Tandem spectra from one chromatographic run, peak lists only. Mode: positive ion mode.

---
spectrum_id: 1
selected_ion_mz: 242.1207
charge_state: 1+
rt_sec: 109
mz_values: [113.018, 141.085, 147.032, 169.112, 172.133, 182.025, 186.076, 193.110, 196.195, 200.045, 201.026, 206.070, 224.082, 224.890]
intensity_values: [0.053, 0.104, 0.065, 0.173, 0.081, 0.427, 0.202, 0.061, 0.182, 0.107, 0.087, 0.051, 1.000, 0.365]

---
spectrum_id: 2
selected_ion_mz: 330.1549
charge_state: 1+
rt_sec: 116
mz_values: [146.976, 149.023, 169.074, 186.063, 186.914, 207.078, 232.183, 272.201, 295.002, 312.128, 313.099]
intensity_values: [0.048, 0.046, 0.049, 0.211, 0.048, 1.000, 0.040, 0.127, 0.045, 0.097, 0.200]

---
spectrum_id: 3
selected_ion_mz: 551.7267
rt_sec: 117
mz_values: [123.025, 283.157, 325.214, 327.366, 423.228, 431.274, 443.296, 453.756, 477.297, 493.388, 495.370, 506.686, 533.292, 534.593]
intensity_values: [0.193, 0.276, 0.201, 0.768, 0.190, 0.289, 0.203, 1.000, 0.173, 0.233, 0.264, 0.228, 0.865, 0.256]

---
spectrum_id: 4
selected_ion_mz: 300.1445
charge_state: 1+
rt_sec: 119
mz_values: [106.069, 137.096, 167.965, 171.962, 194.101, 209.197, 210.025, 240.004, 241.151, 242.135, 254.204, 264.314, 282.191, 283.133]
intensity_values: [0.078, 0.102, 0.107, 0.149, 0.078, 0.075, 0.102, 0.323, 0.081, 0.089, 0.108, 0.163, 0.553, 1.000]

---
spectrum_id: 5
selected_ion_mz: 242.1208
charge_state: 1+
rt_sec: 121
mz_values: [106.052, 142.147, 154.197, 171.197, 172.027, 178.113, 182.097, 183.010, 184.020, 187.112, 199.981, 206.199, 224.127, 225.278]
intensity_values: [0.204, 0.088, 0.165, 0.121, 0.102, 0.102, 0.235, 0.117, 0.106, 0.086, 0.286, 0.449, 1.000, 0.422]

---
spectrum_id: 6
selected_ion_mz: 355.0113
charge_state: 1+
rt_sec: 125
mz_values: [239.061, 246.999, 292.941, 294.935, 308.963, 310.957, 336.978, 337.949]
intensity_values: [0.081, 0.128, 0.558, 0.551, 1.000, 0.213, 0.656, 0.051]

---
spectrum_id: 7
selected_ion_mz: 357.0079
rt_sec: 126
mz_values: [240.985, 247.099, 294.985, 295.973, 296.952, 310.140, 310.985, 312.076, 313.064, 337.959, 339.000]
intensity_values: [0.071, 0.092, 0.453, 0.041, 0.573, 0.066, 1.000, 0.075, 0.131, 0.094, 0.659]

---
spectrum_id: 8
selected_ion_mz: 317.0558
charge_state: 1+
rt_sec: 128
mz_values: [271.029, 288.990, 299.024]
intensity_values: [1.000, 0.416, 0.660]

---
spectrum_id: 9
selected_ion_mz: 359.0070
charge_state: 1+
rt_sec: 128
mz_values: [185.033, 247.056, 296.975, 298.025, 298.971, 300.363, 312.973, 314.014, 314.978, 315.847, 338.991, 340.937, 341.699, 359.011]
intensity_values: [0.047, 0.097, 0.421, 0.105, 0.595, 0.058, 1.000, 0.053, 0.231, 0.068, 0.134, 0.885, 0.079, 0.258]

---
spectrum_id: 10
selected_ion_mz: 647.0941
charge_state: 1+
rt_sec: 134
mz_values: [315.089, 331.021, 347.202, 494.247, 529.044, 530.257, 539.102, 547.051, 568.931, 583.185, 597.239, 615.253, 629.164, 630.243]
intensity_values: [0.063, 0.605, 0.120, 0.220, 0.091, 0.077, 0.228, 0.114, 0.073, 0.066, 0.230, 0.456, 1.000, 0.274]

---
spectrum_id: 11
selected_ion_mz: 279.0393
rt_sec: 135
mz_values: [183.026, 197.040, 201.040, 205.158, 215.040, 229.001, 243.094, 247.009, 261.027]
intensity_values: [0.576, 0.515, 0.660, 0.062, 0.991, 0.182, 0.225, 0.605, 1.000]

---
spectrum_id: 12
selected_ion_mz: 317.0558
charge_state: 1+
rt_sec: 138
mz_values: [113.062, 205.063, 256.153, 271.080, 272.249, 289.142, 299.154, 300.245]
intensity_values: [0.047, 0.041, 0.155, 0.963, 0.090, 0.461, 1.000, 0.090]

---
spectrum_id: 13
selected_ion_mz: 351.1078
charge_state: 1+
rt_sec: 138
mz_values: [164.169, 172.067, 210.167, 211.118, 212.132, 219.241, 263.162, 291.166, 293.121, 304.352, 305.226, 307.250, 332.300, 333.278]
intensity_values: [0.163, 0.082, 0.321, 1.000, 0.078, 0.138, 0.081, 0.093, 0.273, 0.185, 0.131, 0.118, 0.336, 0.655]

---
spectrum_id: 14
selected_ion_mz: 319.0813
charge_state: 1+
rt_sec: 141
mz_values: [141.060, 163.135, 245.262, 258.287, 259.281, 271.171, 272.253, 273.210, 274.170, 287.172, 301.277, 302.112]
intensity_values: [0.073, 0.052, 0.094, 0.043, 0.109, 0.086, 0.064, 0.056, 0.056, 0.100, 0.451, 1.000]

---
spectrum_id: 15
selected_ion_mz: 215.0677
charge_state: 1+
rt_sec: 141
mz_values: [83.021, 96.961, 101.030, 119.007, 164.981, 197.182]
intensity_values: [0.173, 0.094, 0.245, 1.000, 0.107, 0.054]

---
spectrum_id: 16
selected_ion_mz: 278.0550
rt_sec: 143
mz_values: [91.929, 110.870, 112.018, 122.148, 154.115, 183.041, 186.091, 200.040, 204.103, 229.002, 235.061, 244.997, 246.001, 261.029]
intensity_values: [0.169, 0.159, 0.192, 0.181, 0.157, 0.621, 0.293, 0.693, 0.246, 0.418, 0.228, 0.245, 0.681, 1.000]

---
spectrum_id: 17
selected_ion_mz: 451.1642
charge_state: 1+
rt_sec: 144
mz_values: [387.171, 395.113, 433.120]
intensity_values: [0.458, 1.000, 0.425]

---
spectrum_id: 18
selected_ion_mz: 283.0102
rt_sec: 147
mz_values: [89.008, 132.986, 177.042, 195.038, 221.158, 239.073, 265.112]
intensity_values: [0.521, 0.937, 1.000, 0.166, 0.119, 0.115, 0.251]

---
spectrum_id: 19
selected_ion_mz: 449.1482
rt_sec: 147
mz_values: [260.992, 337.024, 393.086, 449.147]
intensity_values: [0.046, 0.311, 1.000, 0.157]

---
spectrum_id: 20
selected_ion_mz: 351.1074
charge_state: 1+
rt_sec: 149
mz_values: [179.123, 210.188, 211.086, 212.045, 277.252, 291.165, 292.997, 305.323, 309.001, 319.085, 330.873, 332.210, 333.299, 334.371]
intensity_values: [0.150, 0.290, 0.737, 0.213, 0.195, 0.198, 0.478, 0.438, 0.158, 0.190, 0.112, 0.133, 1.000, 0.115]

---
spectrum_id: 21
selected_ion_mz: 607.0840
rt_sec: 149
mz_values: [277.131, 309.121, 315.037, 321.122]
intensity_values: [0.086, 0.798, 1.000, 0.179]

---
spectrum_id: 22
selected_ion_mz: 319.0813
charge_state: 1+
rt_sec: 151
mz_values: [134.006, 164.898, 191.035, 205.187, 228.888, 237.136, 259.058, 261.164, 277.036, 283.118, 284.091, 285.119, 301.199, 302.201]
intensity_values: [0.114, 0.136, 0.725, 0.119, 0.286, 0.266, 1.000, 0.328, 0.425, 0.271, 0.160, 0.126, 0.159, 0.234]

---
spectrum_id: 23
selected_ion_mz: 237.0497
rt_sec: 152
mz_values: [118.987, 192.081, 194.097, 205.024, 220.076, 237.050]
intensity_values: [0.030, 0.038, 0.349, 0.014, 0.021, 1.000]

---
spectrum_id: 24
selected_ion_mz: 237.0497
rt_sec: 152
mz_values: [104.100, 118.985, 163.209, 179.124, 194.159, 205.107, 208.129, 209.011, 218.136, 219.178]
intensity_values: [0.104, 0.151, 0.084, 0.082, 1.000, 0.536, 0.083, 0.050, 0.086, 0.154]

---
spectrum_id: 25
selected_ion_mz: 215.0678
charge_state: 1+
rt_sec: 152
mz_values: [71.076, 83.058, 96.953, 101.005, 119.001, 164.997, 197.083]
intensity_values: [0.059, 0.182, 0.116, 0.266, 1.000, 0.107, 0.046]

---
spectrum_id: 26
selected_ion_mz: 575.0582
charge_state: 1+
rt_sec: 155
mz_values: [128.954, 184.978, 226.988, 254.093, 283.011, 315.037, 419.068, 493.114]
intensity_values: [0.088, 0.049, 0.065, 0.056, 0.999, 1.000, 0.051, 0.297]

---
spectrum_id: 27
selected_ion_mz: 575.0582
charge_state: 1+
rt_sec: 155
mz_values: [282.935, 314.960, 488.830, 492.995, 516.910, 530.916]
intensity_values: [0.995, 1.000, 0.067, 0.126, 0.068, 0.126]

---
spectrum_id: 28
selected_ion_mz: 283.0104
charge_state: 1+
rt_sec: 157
mz_values: [89.126, 133.019, 175.191, 175.936, 177.008, 195.241, 209.041, 221.141, 229.156, 233.056, 239.204, 247.111, 250.878, 266.243]
intensity_values: [0.708, 0.834, 0.048, 0.050, 1.000, 0.299, 0.209, 0.125, 0.125, 0.048, 0.082, 0.048, 0.167, 0.076]

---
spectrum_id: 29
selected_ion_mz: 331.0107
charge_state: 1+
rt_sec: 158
mz_values: [104.992, 131.840, 145.104, 151.052, 167.008, 182.816, 186.058, 237.050, 248.985, 249.061, 253.123, 266.999, 298.986, 331.010]
intensity_values: [0.015, 0.011, 0.101, 0.011, 0.013, 0.012, 0.155, 0.036, 0.012, 0.034, 0.014, 0.019, 0.024, 1.000]

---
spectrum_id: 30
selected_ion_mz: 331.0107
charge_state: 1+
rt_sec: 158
mz_values: [207.066, 249.070, 253.230, 271.181, 299.025, 313.110, 313.731]
intensity_values: [0.050, 0.294, 0.202, 0.058, 1.000, 0.090, 0.045]

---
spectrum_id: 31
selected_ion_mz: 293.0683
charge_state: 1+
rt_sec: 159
mz_values: [97.005, 128.954, 197.058, 215.068, 293.070]
intensity_values: [0.103, 1.000, 0.092, 0.086, 0.410]

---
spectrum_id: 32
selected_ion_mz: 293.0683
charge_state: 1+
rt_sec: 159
mz_values: [128.860, 197.019, 210.962, 215.101, 242.968, 260.966, 274.996, 293.067]
intensity_values: [0.907, 0.396, 0.066, 1.000, 0.089, 0.898, 0.553, 0.042]

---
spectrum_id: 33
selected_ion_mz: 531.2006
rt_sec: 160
mz_values: [277.037, 448.833, 472.872, 486.888]
intensity_values: [1.000, 0.110, 0.160, 0.107]

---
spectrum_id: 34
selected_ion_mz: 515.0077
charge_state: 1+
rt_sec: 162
mz_values: [104.992, 186.995, 268.999]
intensity_values: [0.342, 1.000, 0.494]

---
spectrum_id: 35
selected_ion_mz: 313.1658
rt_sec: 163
mz_values: [120.019, 123.117, 128.972, 181.207, 227.034, 231.032, 238.029, 238.870, 243.193, 253.307, 255.147, 269.115, 269.981, 295.326]
intensity_values: [0.103, 0.135, 0.161, 0.104, 0.765, 0.257, 0.128, 0.332, 0.114, 0.180, 0.188, 1.000, 0.232, 0.144]

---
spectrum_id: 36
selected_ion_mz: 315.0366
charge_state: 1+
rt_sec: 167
mz_values: [132.978, 170.151, 211.067, 219.047, 254.110, 255.085, 256.093, 271.971, 282.964, 297.144]
intensity_values: [0.073, 0.070, 0.055, 0.086, 0.045, 0.093, 0.096, 0.080, 1.000, 0.143]

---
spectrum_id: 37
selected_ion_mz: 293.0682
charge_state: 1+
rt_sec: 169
mz_values: [100.978, 128.890, 197.023, 211.109, 215.157, 233.202, 261.122, 275.079]
intensity_values: [0.107, 1.000, 0.071, 0.075, 0.315, 0.073, 0.262, 0.246]

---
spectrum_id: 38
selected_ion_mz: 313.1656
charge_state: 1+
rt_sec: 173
mz_values: [176.995, 181.064, 194.956, 196.919, 227.033, 239.219, 252.897, 255.124, 268.987, 270.059, 271.246, 277.076, 281.103, 295.244]
intensity_values: [0.291, 0.197, 0.386, 0.201, 0.265, 0.266, 0.252, 0.465, 0.347, 0.817, 0.260, 0.292, 0.651, 1.000]

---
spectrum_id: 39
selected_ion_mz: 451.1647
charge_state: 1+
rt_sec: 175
mz_values: [387.135, 395.070, 433.090]
intensity_values: [0.315, 1.000, 0.286]

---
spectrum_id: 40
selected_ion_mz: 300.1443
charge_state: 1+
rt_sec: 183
mz_values: [90.998, 137.125, 164.834, 168.039, 173.024, 200.048, 226.194, 240.132, 254.022, 268.232, 271.285, 272.124, 282.152, 283.029]
intensity_values: [0.089, 0.048, 0.050, 0.119, 0.046, 0.057, 0.051, 0.152, 0.173, 0.053, 0.062, 0.068, 0.425, 1.000]

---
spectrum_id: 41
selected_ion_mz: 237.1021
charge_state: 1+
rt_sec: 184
mz_values: [104.005, 105.082, 162.973, 177.109, 178.914, 180.996, 191.142, 194.018, 195.208, 201.250, 208.075, 209.021, 219.186, 220.140]
intensity_values: [0.453, 0.096, 0.107, 0.091, 0.151, 0.464, 0.114, 1.000, 0.082, 0.088, 0.091, 0.243, 0.663, 0.080]

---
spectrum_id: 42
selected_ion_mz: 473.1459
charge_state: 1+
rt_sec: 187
mz_values: [373.214, 409.139, 410.161, 417.146, 431.768, 455.315, 456.408]
intensity_values: [0.137, 1.000, 0.185, 0.100, 0.063, 0.110, 0.046]

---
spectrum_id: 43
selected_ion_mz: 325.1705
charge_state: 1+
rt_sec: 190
mz_values: [108.950, 116.007, 262.063, 263.091, 280.060, 281.061, 307.115]
intensity_values: [0.157, 0.044, 1.000, 0.075, 0.765, 0.070, 0.161]

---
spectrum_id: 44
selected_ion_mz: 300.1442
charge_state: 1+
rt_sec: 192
mz_values: [99.094, 200.111, 241.224, 255.288, 282.213, 283.198]
intensity_values: [0.055, 0.045, 0.188, 0.049, 0.253, 1.000]

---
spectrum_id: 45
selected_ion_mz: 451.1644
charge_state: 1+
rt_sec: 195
mz_values: [331.027, 387.064, 394.994, 433.024]
intensity_values: [0.042, 0.555, 1.000, 0.517]

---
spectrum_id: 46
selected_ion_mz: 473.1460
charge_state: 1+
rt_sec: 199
mz_values: [267.061, 353.099, 371.229, 375.038, 383.191, 409.154, 410.154, 413.652, 415.154, 417.058, 441.238, 454.266, 455.169, 456.285]
intensity_values: [0.064, 0.069, 0.143, 0.117, 0.063, 1.000, 0.310, 0.065, 0.095, 0.275, 0.076, 0.127, 0.356, 0.158]

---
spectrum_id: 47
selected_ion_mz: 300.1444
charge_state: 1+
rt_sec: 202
mz_values: [86.111, 89.080, 114.148, 123.048, 164.989, 222.225, 240.153, 243.224, 254.193, 255.195, 265.261, 268.265, 282.291, 283.225]
intensity_values: [0.326, 0.098, 0.304, 0.180, 0.109, 0.141, 0.086, 0.125, 0.086, 0.119, 0.262, 0.146, 0.551, 1.000]

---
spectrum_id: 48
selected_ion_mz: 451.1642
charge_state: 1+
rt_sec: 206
mz_values: [387.134, 395.045, 433.086]
intensity_values: [0.538, 1.000, 0.504]

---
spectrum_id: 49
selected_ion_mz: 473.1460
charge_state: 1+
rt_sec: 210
mz_values: [353.273, 357.252, 371.140, 375.096, 399.204, 409.140, 410.119, 413.248, 413.924, 417.021, 431.835, 437.221, 455.204, 456.295]
intensity_values: [0.092, 0.069, 0.101, 0.082, 0.066, 1.000, 0.163, 0.109, 0.104, 0.180, 0.142, 0.079, 0.286, 0.150]

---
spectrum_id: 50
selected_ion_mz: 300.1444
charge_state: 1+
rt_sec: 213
mz_values: [136.973, 142.028, 165.135, 168.087, 214.210, 216.113, 240.305, 241.166, 242.247, 255.234, 258.288, 263.980, 282.279, 283.134]
intensity_values: [0.056, 0.076, 0.067, 0.125, 0.126, 0.090, 0.104, 0.101, 0.064, 0.126, 0.161, 0.065, 0.946, 1.000]

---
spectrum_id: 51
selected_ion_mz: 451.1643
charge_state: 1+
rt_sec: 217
mz_values: [331.099, 387.133, 395.061, 433.100]
intensity_values: [0.049, 0.577, 1.000, 0.485]

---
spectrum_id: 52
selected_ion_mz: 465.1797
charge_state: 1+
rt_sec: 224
mz_values: [331.095, 387.146, 409.033, 433.095]
intensity_values: [0.048, 0.625, 0.466, 1.000]

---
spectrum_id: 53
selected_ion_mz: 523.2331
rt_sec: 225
mz_values: [403.137, 424.907, 449.078, 463.071, 463.873, 465.069, 504.325, 505.148, 506.107, 511.923]
intensity_values: [0.048, 0.143, 0.052, 0.086, 0.042, 1.000, 0.085, 0.153, 0.067, 0.049]

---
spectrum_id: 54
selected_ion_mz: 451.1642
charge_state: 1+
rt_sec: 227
mz_values: [331.099, 387.138, 395.043, 433.103]
intensity_values: [0.044, 0.547, 1.000, 0.482]

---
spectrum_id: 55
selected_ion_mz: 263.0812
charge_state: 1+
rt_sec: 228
mz_values: [133.140, 164.899, 175.077, 203.103, 205.084, 245.034]
intensity_values: [0.045, 0.158, 0.057, 0.074, 0.060, 1.000]

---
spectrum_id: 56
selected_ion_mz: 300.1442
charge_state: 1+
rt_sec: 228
mz_values: [151.944, 153.097, 159.092, 159.911, 164.818, 200.062, 212.124, 223.152, 253.898, 265.175, 268.238, 272.117, 282.316, 283.089]
intensity_values: [0.049, 0.067, 0.096, 0.048, 0.056, 0.046, 0.121, 0.075, 0.110, 0.053, 0.074, 0.052, 0.688, 1.000]

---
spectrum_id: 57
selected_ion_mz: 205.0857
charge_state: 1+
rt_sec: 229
mz_values: [104.070, 119.084, 163.112, 177.090, 187.112]
intensity_values: [1.000, 0.697, 0.625, 0.797, 0.783]

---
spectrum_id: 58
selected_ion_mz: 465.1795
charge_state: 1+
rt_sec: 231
mz_values: [331.135, 387.165, 409.082, 433.127]
intensity_values: [0.041, 0.666, 0.466, 1.000]

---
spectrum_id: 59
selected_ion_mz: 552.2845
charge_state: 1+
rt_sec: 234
mz_values: [118.106, 154.036, 174.886, 233.138, 292.986, 331.124, 391.795, 404.445, 422.780, 433.156, 465.186, 471.761, 489.773, 513.398]
intensity_values: [0.046, 0.047, 0.047, 0.047, 0.052, 0.050, 0.631, 0.048, 0.049, 0.134, 0.085, 1.000, 0.293, 0.057]

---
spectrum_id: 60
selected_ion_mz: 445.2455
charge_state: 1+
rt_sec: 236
mz_values: [284.828, 331.136, 341.041, 346.894, 371.196, 384.929, 389.212, 399.364, 402.822, 409.264, 426.357, 427.302, 428.981, 436.731]
intensity_values: [0.073, 0.079, 0.060, 0.084, 0.059, 0.095, 0.065, 0.099, 0.062, 0.138, 0.121, 1.000, 0.952, 0.164]

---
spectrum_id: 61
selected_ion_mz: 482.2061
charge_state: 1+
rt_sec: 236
mz_values: [103.025, 164.929, 175.929, 216.825, 257.739, 292.202, 339.250, 402.834, 447.499, 464.792, 482.203]
intensity_values: [0.152, 0.208, 0.155, 0.148, 0.171, 0.369, 0.511, 1.000, 0.146, 0.181, 0.217]

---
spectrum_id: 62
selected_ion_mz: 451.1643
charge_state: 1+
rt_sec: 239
mz_values: [387.181, 395.087, 433.115]
intensity_values: [0.530, 1.000, 0.479]

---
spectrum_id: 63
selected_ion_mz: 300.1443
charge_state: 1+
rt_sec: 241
mz_values: [139.168, 163.121, 223.194, 269.279, 282.288, 283.271]
intensity_values: [0.048, 0.042, 0.055, 0.042, 0.166, 1.000]

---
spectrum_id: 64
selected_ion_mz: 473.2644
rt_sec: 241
mz_values: [266.942, 285.030, 371.109, 387.133, 409.092, 410.078, 412.969, 414.839, 417.043, 419.456, 431.807, 437.141, 455.097, 456.094]
intensity_values: [0.055, 0.067, 0.070, 0.051, 1.000, 0.152, 0.081, 0.062, 0.266, 0.065, 0.059, 0.131, 0.404, 0.057]

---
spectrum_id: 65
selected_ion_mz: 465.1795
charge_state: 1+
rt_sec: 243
mz_values: [331.127, 387.171, 409.090, 433.136]
intensity_values: [0.045, 0.630, 0.547, 1.000]

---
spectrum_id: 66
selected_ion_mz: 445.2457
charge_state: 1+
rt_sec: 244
mz_values: [109.031, 235.158, 313.014, 343.198, 346.770, 367.371, 371.290, 376.312, 385.469, 409.103, 427.334, 428.336, 429.099, 436.769]
intensity_values: [0.079, 0.099, 0.105, 0.343, 0.095, 0.073, 0.206, 0.119, 0.244, 0.471, 1.000, 0.208, 0.832, 0.217]

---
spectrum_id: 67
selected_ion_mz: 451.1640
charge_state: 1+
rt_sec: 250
mz_values: [331.093, 387.131, 395.072, 433.089, 434.081]
intensity_values: [0.050, 0.558, 1.000, 0.479, 0.045]

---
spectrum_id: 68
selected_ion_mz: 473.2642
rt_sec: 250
mz_values: [237.142, 255.062, 353.286, 371.162, 375.126, 387.137, 409.231, 410.175, 415.192, 417.121, 437.377, 454.535, 455.267, 456.326]
intensity_values: [0.057, 0.083, 0.104, 0.100, 0.080, 0.078, 1.000, 0.272, 0.139, 0.199, 0.119, 0.108, 0.291, 0.065]

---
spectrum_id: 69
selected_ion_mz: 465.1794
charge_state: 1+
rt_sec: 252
mz_values: [331.073, 387.112, 409.019, 433.069]
intensity_values: [0.045, 0.672, 0.459, 1.000]

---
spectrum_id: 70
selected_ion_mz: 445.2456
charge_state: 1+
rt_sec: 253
mz_values: [219.132, 239.051, 335.188, 360.089, 371.223, 374.073, 385.278, 386.752, 389.251, 391.229, 409.166, 427.158, 427.874, 428.968]
intensity_values: [0.181, 0.087, 0.102, 0.108, 0.138, 0.171, 0.084, 0.080, 0.144, 0.128, 0.248, 0.848, 0.372, 1.000]

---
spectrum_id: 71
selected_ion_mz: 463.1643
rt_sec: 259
mz_values: [275.008, 351.040, 407.102, 463.165]
intensity_values: [0.101, 0.168, 1.000, 0.321]

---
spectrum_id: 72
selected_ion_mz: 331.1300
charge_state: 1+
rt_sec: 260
mz_values: [82.988, 174.918, 180.940, 226.952, 230.992, 274.984]
intensity_values: [0.107, 0.685, 0.061, 0.114, 0.444, 1.000]

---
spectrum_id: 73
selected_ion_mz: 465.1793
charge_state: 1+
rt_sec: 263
mz_values: [331.158, 387.171, 409.083, 433.128]
intensity_values: [0.050, 0.649, 0.316, 1.000]

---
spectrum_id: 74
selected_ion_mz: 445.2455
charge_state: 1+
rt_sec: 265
mz_values: [116.020, 197.140, 245.196, 249.174, 315.253, 329.265, 355.282, 372.361, 387.125, 413.397, 427.412, 428.093, 429.021, 437.203]
intensity_values: [0.110, 0.360, 0.171, 0.136, 0.184, 0.435, 0.842, 0.156, 0.168, 0.258, 0.906, 1.000, 0.610, 0.290]

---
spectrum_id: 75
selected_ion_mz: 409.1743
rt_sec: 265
mz_values: [331.091, 376.988]
intensity_values: [0.484, 1.000]

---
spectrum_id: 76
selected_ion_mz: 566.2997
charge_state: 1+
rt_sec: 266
mz_values: [465.155, 466.085, 468.336, 493.191, 530.107, 547.378, 548.324, 549.243, 557.674]
intensity_values: [1.000, 0.086, 0.041, 0.054, 0.046, 0.050, 0.157, 0.136, 0.046]

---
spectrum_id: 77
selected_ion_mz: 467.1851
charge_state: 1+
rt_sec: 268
mz_values: [331.130, 332.134, 333.136, 371.188, 378.093, 379.096, 387.192, 389.199, 411.123, 433.152, 434.156, 435.160, 449.175, 467.185]
intensity_values: [0.174, 0.276, 0.629, 0.138, 0.143, 0.306, 0.055, 0.535, 0.093, 0.090, 0.052, 1.000, 0.049, 0.487]

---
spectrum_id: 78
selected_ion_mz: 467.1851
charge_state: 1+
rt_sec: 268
mz_values: [387.149, 388.134, 389.121, 409.079, 410.054, 411.038, 433.146, 434.106, 435.077]
intensity_values: [0.129, 0.492, 0.591, 0.060, 0.190, 0.203, 0.111, 0.735, 1.000]

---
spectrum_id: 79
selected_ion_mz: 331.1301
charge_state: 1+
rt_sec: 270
mz_values: [83.051, 101.096, 174.989, 181.045, 227.077, 231.049, 275.101]
intensity_values: [0.096, 0.059, 0.646, 0.053, 0.094, 0.404, 1.000]

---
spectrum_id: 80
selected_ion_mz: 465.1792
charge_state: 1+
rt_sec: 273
mz_values: [331.065, 387.116, 409.029, 433.075]
intensity_values: [0.049, 0.702, 0.268, 1.000]

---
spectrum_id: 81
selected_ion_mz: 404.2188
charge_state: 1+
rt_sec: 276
mz_values: [191.172, 211.135, 229.071, 230.169, 307.066, 333.809, 348.272, 349.146, 351.244, 372.261, 385.429, 386.258, 387.232, 395.284]
intensity_values: [0.300, 0.251, 0.149, 0.171, 0.391, 0.150, 0.155, 0.238, 0.140, 0.228, 0.139, 0.646, 1.000, 0.168]

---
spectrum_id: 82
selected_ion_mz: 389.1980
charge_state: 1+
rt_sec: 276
mz_values: [175.015, 277.073, 332.134, 333.136, 389.199]
intensity_values: [0.058, 0.056, 0.302, 1.000, 0.151]

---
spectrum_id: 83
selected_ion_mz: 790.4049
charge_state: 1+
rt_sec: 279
mz_values: [186.072, 233.257, 300.251, 354.205, 387.067, 404.194, 504.484, 530.251, 692.219, 730.181, 731.700, 759.391, 771.942, 773.401]
intensity_values: [0.098, 0.115, 0.080, 0.107, 0.399, 0.192, 0.074, 0.077, 0.087, 0.157, 0.089, 0.139, 0.109, 1.000]

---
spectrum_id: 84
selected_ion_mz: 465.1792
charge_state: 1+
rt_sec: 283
mz_values: [369.282, 387.189, 409.094, 415.188, 433.138, 447.167]
intensity_values: [0.059, 0.796, 0.298, 0.064, 1.000, 0.066]

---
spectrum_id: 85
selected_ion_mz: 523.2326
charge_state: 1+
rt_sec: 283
mz_values: [181.064, 285.163, 303.168, 362.841, 369.219, 380.859, 387.226, 415.175, 442.808, 443.150, 460.818, 463.158, 465.175, 465.217]
intensity_values: [0.194, 0.218, 0.180, 0.466, 0.218, 0.205, 0.224, 0.179, 0.948, 0.207, 1.000, 0.290, 0.240, 0.238]

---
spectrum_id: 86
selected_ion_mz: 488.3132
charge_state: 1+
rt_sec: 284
mz_values: [102.127, 320.111, 375.172, 376.175, 389.800, 407.807, 425.141, 432.239, 443.149]
intensity_values: [1.000, 0.072, 0.217, 0.605, 0.043, 0.048, 0.104, 0.090, 0.154]

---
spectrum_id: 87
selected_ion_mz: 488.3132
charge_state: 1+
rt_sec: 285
mz_values: [102.066, 375.136, 376.212, 431.350, 432.261, 470.407, 471.261]
intensity_values: [0.079, 0.042, 0.153, 0.288, 1.000, 0.046, 0.067]

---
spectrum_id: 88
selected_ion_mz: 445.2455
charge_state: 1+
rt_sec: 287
mz_values: [254.848, 315.114, 333.231, 341.033, 384.247, 385.007, 386.343, 399.235, 407.683, 409.455, 427.227, 428.472, 429.177, 437.186]
intensity_values: [0.209, 0.297, 0.642, 0.293, 0.168, 0.180, 0.195, 0.195, 0.201, 0.260, 0.210, 0.658, 1.000, 0.226]

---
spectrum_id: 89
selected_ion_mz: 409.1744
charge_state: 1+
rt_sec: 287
mz_values: [271.265, 279.263, 311.249, 321.292, 331.184, 334.335, 349.167, 351.213, 373.362, 377.063, 390.345, 391.300, 392.159, 409.180]
intensity_values: [0.019, 0.021, 0.019, 0.031, 0.284, 0.021, 0.027, 0.033, 0.020, 0.322, 0.029, 0.259, 0.043, 1.000]

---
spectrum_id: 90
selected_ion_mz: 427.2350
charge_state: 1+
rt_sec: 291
mz_values: [129.074, 197.086, 239.134, 269.264, 287.025, 297.260, 307.156, 328.876, 367.202, 381.403, 391.307, 399.297, 409.233, 410.279]
intensity_values: [0.324, 0.139, 0.085, 1.000, 0.234, 0.082, 0.101, 0.470, 0.105, 0.093, 0.193, 0.118, 0.980, 0.287]

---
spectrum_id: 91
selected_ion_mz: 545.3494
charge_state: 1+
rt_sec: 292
mz_values: [339.088, 369.152, 393.209, 409.042, 429.235, 447.038, 449.085, 450.121, 485.166, 487.243, 489.117, 503.403, 527.310, 528.348]
intensity_values: [0.208, 0.206, 0.156, 0.184, 0.152, 0.314, 0.153, 0.623, 0.769, 0.166, 0.561, 0.162, 1.000, 0.378]

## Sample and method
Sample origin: Homo sapiens
MS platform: LTQ Velos ETD
Method: LC-MS/MS lipidomics positive mode
Clinical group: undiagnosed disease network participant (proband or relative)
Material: blood plasma
Project: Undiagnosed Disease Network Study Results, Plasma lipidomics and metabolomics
